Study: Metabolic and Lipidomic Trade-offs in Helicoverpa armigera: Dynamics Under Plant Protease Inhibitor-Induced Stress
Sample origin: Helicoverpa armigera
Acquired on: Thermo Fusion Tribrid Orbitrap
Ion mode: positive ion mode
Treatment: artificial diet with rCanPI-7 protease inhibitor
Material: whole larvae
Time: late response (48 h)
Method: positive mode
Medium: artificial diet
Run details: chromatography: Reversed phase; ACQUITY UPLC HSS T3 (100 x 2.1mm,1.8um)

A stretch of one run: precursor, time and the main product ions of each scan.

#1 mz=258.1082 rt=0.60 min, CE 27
104.1065[100];124.9991[15];184.0721[11];86.0960[8];258.1083[3]

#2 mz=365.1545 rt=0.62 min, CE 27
365.1546[100];365.1014[1];365.1115[1];365.2091[1]

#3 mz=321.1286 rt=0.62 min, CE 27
321.1286[100];204.1216[2]

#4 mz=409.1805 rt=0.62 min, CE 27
409.1806[100];409.2447[1];409.1299[1];409.1165[1]

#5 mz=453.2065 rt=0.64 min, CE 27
453.2066[100];453.3405[1];453.1317[1];453.2809[1];453.2662[1]

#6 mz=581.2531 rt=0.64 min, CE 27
581.2530[100];581.3613[1];581.1443[1];581.3394[1]

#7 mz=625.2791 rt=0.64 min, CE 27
625.2789[100];625.4008[1];625.1572[1];625.3751[1]

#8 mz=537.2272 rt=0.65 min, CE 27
537.2272[100];337.2210[3];422.2365[2];183.1480[2];365.2158[2];155.0805[1];383.2260[1];394.2416[1];252.1326[1];173.0910[1];211.1426[1];440.2473[1];268.1638[1];337.1868[1]

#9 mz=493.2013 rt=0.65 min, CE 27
493.2013[100];493.2874[1];493.1168[1];493.1339[1]

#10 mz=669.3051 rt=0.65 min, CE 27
669.3049[100];669.1700[1];669.4398[1]

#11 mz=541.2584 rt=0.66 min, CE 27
541.2584[100];541.1623[1];541.1792[1]

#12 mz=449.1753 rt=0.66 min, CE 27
449.1751[100];449.2496[1];449.1006[1]

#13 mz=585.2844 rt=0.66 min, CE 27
585.2843[100];184.0721[1]

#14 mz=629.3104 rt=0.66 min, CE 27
629.3102[100];222.9861[1]

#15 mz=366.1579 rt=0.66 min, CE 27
366.1579[100];169.1211[6];141.1265[4];86.0959[1];110.0706[1];223.1539[1];222.9863[1];166.0853[1]

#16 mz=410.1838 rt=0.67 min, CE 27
410.1838[100];241.9964[1];89.0592[1]

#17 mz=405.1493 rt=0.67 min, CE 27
405.1491[100];222.0275[2];288.2016[1];118.0855[1];104.1064[1];162.9543[1]

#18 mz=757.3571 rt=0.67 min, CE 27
757.3566[100];148.8433[1];148.8513[1];222.9870[1];148.8356[1]

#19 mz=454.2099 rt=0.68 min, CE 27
454.2098[100];184.0721[2];187.1068[1];357.1745[1]

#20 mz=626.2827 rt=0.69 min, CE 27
626.2822[100];222.9868[1];383.1910[1];286.1382[1];184.0719[1];116.0698[1];222.0274[1]

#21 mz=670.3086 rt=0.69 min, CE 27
670.3080[100];184.0718[1];555.2535[1];229.1527[1];222.9866[1];256.1267[1];222.0271[1]

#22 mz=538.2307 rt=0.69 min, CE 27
538.2304[100];338.2244[3];423.2393[2];366.2189[2];384.2298[2];183.1478[2];395.2476[1];184.0719[1];337.2210[1];155.0804[1];484.2448[1];184.1512[1];156.0408[1];211.1427[1];253.1353[1];252.1322[1];502.2566[1];173.0909[1]

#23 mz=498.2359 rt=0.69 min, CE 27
498.2358[100];337.2502[3];462.2640[2];126.0214[1];319.2391[1];115.0746[1];227.1408[1];133.0849[1];89.0591[1]

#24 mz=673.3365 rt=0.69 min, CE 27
673.3365[100];222.9866[1];89.0590[1];222.0268[1]

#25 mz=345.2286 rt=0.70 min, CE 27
89.0592[100];133.0851[62];134.0884[40];90.0626[36];178.1143[9];328.2024[8];177.1109[7];285.0964[3];228.1805[3];87.0436[3];284.1765[3];118.0856[2];240.1504[2];86.0958[1];84.0802[1];222.1404[1]

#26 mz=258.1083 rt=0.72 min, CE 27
104.1065[100];124.9991[14];184.0721[10];86.0960[7];258.1084[3]

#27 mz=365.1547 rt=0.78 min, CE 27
365.1545[100];116.0697[1];259.1675[1];84.0802[1];130.0483[1]

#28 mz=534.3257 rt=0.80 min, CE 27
463.2672[100];184.0720[41];338.2534[26];481.2781[11];320.2430[8];206.0539[5];337.2500[4];126.0210[4];104.1063[3];462.2639[2];133.0851[2];499.2880[2];130.1582[2];89.0592[2];208.0623[1];228.1446[1];227.1412[1];86.0959[1]

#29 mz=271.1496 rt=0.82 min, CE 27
271.1495[100];95.0848[1];147.1157[1];84.0800[1];109.1005[1];107.0847[1]

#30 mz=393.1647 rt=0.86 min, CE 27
393.1634[100];201.0897[51];376.2569[18];216.0131[12];84.0803[11];257.1518[8];233.1528[5];163.0746[4];215.1421[4];319.1531[3];277.2148[3];225.1845[3];234.1840[3];259.2054[3];161.1316[3];97.1009[2];95.0850[2];119.0847[2]

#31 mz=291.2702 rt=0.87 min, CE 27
291.2703[100];229.2341[67];228.2307[10];88.0753[7];273.2600[6];102.0908[4];273.1829[2];89.0786[2];103.0941[2];109.0641[2];81.0695[2];145.1002[1];135.0797[1];131.0847[1];119.0847[1];105.0693[1];107.0849[1];161.0955[1]

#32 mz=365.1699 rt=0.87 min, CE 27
95.0850[100];259.1677[89];305.2182[74];81.0694[71];250.1759[69];133.1001[67];127.0743[63];123.0792[56];347.3040[54];206.1852[53];129.0652[52];112.8525[51];149.0953[50];270.8490[50];190.9838[45]

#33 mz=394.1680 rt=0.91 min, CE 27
394.1668[100];293.2088[25];377.2600[14];202.0925[11];84.0802[11];201.0890[8];234.1548[8];151.1105[6];216.0116[5];258.1549[4];274.7212[4];97.0640[4];195.1216[4];135.0249[4]

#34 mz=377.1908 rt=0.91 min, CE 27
377.1908[100];229.1034[1]

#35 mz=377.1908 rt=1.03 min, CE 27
377.1908[100];303.1877[1];200.0392[1];294.1872[1];229.1034[1];359.2501[1];143.0302[1];293.2031[1]

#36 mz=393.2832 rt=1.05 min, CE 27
376.2568[100]

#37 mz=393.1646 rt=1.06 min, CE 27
376.2569[100];393.1637[2]

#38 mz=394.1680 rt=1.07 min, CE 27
377.2600[100];293.2092[4];376.2563[2];394.1680[1]

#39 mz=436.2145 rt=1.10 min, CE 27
436.2119[100];376.2567[10];89.0590[4];216.0135[3];184.0707[2];372.3869[2];139.0200[2];380.6508[2];275.7154[2];407.5005[2]

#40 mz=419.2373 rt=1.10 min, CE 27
419.2373[100];419.2029[4];419.3036[1];419.2890[1]

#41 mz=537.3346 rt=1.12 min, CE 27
184.0721[100];185.0756[24];104.1064[8];519.3239[7];501.3138[2];105.1097[2];86.0960[2]

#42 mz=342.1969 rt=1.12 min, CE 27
268.1241[100];267.1208[30];107.0485[24];149.0588[22];150.0621[21];164.1140[18];324.1864[16];108.0519[16];101.0592[11];163.1107[10];119.0696[8];83.0487[7];161.0798[4];102.0625[4];120.0729[3];160.0828[3];84.0521[3];162.0830[2]

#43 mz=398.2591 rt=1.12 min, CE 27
268.1241[100];267.1208[59];324.1865[26];149.0587[12];286.1346[9];150.0621[9];101.0592[6];119.0696[6];220.1762[5];107.0485[5];323.1829[5];285.1313[5];89.0592[4];163.1107[3];219.1726[3];164.1139[3];108.0518[2];83.0487[2]

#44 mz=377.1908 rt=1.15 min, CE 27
377.1906[100];200.0391[2];229.1032[1];143.0305[1];303.1871[1];360.2872[1];294.1871[1]

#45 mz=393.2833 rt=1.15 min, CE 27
376.2567[100]

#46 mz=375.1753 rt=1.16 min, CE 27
375.1752[100];211.0926[10];187.0719[1];318.8073[1];357.2693[1];153.0906[1]

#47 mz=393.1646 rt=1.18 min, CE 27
376.2567[100];393.1624[2];302.1833[1];293.1837[1]

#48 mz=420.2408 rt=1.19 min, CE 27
420.2406[100];197.0796[2];171.1364[1]

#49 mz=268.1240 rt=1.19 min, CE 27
108.0519[100];107.0485[90];200.0392[18];136.0610[18];83.0486[17];268.1242[17];160.0828[12];238.1577[8];122.0672[7];198.9668[5];177.7926[4]

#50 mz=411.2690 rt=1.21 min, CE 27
411.2688[100];147.0795[2];153.0898[1];163.0744[1];299.1440[1];133.1001[1]

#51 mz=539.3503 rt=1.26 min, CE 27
184.0721[100];185.0756[24];521.3393[7];104.1064[6];186.0765[3];503.3297[2];86.0960[2];105.1095[1]

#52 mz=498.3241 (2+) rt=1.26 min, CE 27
199.1678[100];283.1730[32];133.0851[28];89.0592[22];177.1109[10];200.1714[4];155.0692[4];87.0436[4];239.1471[3];195.1218[3];99.0436[3];111.0435[2];175.0952[2];763.4258[2];151.0953[2];148.8423[2];184.0720[2];81.0694[1]

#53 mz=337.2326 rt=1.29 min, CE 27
337.2325[100];149.0948[1]

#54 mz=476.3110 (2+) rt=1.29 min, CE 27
199.1679[100];304.2613[17];133.0851[16];89.0593[14];335.2555[8];200.1713[5];177.1109[5];87.0435[5];89.1068[4];155.0693[4];99.0434[3];133.1002[3];131.0694[3];111.0434[2];719.4008[2];175.0952[2];81.0694[2];155.1421[2]

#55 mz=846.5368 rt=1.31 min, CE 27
199.1678[100];89.0592[8];184.0720[7];133.0851[7];99.0435[3];155.0693[3];87.0436[3];111.0434[2];177.1109[1];243.1938[1]

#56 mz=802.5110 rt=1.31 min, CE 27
199.1679[100];133.0851[7];89.0592[7];155.0693[3];99.0435[3];429.1980[2];488.2715[2];87.0436[2];111.0434[2];177.1113[1];243.1937[1]

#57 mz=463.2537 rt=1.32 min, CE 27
463.2538[100];360.0261[92];359.0256[36];342.0157[19];430.0863[17];91.0569[15];149.0438[10];167.0542[10];341.0147[6];360.2174[6];325.9839[5];133.0847[5];343.9947[3];89.0590[3];168.0533[3];378.2292[3];92.0560[2];184.0720[2]

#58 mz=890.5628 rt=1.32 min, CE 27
199.1678[100];89.0592[9];133.0849[8];99.0435[3];184.0718[3];87.0433[2];155.0690[2];111.0433[2];177.1111[1];243.1942[1];117.0903[1]

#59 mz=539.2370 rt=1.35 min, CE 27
539.2334[100];184.0720[78];185.0756[19];521.3389[8];104.1064[7];146.9806[3];186.0766[2];105.1095[2];503.3285[2];86.0957[2];480.2170[1];375.1755[1];199.1676[1]

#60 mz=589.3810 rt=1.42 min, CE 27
89.1069[100];148.8406[1];89.0591[1];133.0851[1]
